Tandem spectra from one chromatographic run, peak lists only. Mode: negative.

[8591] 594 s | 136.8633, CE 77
76.9705:6 94.9808:8 136.8629:100

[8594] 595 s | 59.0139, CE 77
53.6255:21 59.0140:100

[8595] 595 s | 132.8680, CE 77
57.2929:3 57.9003:3 69.4355:2 126.4254:2 132.8680:100

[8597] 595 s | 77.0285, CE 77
47.2746:5 58.0999:6 58.1041:6 65.7283:6 69.9794:6 77.0286:100

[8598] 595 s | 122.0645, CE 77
61.9883:66 76.0316:100 122.0647:19

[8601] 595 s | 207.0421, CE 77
57.1109:12 61.9884:100 71.2114:13 83.8731:13

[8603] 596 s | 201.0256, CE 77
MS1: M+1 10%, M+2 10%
59.0139:100 77.9910:2 157.0364:6 201.0258:8

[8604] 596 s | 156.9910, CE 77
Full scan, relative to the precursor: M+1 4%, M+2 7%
59.0139:100 73.9790:4 143.9952:4

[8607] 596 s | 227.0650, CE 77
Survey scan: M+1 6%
70.2256:15 111.3546:17 127.0518:38 145.0624:100 183.8216:21

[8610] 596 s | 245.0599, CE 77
61.9886:49 63.2881:19 67.4358:16 113.1995:17 160.0823:100 210.6980:17 239.4511:18

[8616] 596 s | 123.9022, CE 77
55.2938:6 87.3677:5 94.0303:6 102.8459:5 123.9023:100

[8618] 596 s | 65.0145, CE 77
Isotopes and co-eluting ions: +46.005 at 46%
41.9355:6 65.0146:100

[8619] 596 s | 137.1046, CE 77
136.8630:100 137.1049:52

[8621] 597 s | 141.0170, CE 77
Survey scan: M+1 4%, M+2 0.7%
59.0139:100

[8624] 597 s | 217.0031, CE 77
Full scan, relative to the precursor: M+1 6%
59.0139:100 107.9496:8 174.9922:35 217.0041:13

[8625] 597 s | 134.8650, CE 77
70.8865:2 134.8655:100

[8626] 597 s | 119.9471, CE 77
40.2777:5 61.9884:100 73.3347:5 80.6333:5

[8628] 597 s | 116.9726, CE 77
59.0142:35 99.9262:100

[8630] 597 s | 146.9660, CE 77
45.9935:4 61.9884:100

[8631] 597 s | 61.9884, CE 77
45.9935:7 61.9884:100

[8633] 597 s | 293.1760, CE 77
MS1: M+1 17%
90.1045:14 99.9483:12 220.1462:67 221.1554:100 236.1058:72

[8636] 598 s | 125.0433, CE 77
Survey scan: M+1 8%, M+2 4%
51.6273:4 59.0139:100 70.0961:5 81.8759:5

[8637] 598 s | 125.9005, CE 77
66.1989:6 70.6529:5 99.5118:6 115.1623:5 125.9000:100

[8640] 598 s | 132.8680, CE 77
44.4712:2 55.2612:2 56.0561:2 57.2777:2 82.8721:2 132.8680:100

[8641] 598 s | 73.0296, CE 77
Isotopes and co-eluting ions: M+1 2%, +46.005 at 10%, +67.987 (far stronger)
73.0296:100 73.5049:4

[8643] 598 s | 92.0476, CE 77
45.1040:9 65.0148:12 74.4447:9 92.0475:100

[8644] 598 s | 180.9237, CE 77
41.0144:18 83.0252:100 112.9230:17 161.9590:13 165.0664:14 180.9232:15

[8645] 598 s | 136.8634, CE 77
52.3410:5 63.2281:5 80.1568:5 121.2335:5 136.8630:100

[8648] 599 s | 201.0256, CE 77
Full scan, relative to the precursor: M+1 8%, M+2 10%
59.0139:100 84.9352:2 148.1699:2 157.0361:6 201.0264:9

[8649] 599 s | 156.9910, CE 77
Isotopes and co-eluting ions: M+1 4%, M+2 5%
59.0139:100 112.9228:4 113.8763:4

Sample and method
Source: Escherichia coli
Acquired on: Thermo Orbitrap Exploris 240
This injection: dose: 4x MIC; material: bacterial cell pellet; time: 2 h; strain: clinical isolate
Study: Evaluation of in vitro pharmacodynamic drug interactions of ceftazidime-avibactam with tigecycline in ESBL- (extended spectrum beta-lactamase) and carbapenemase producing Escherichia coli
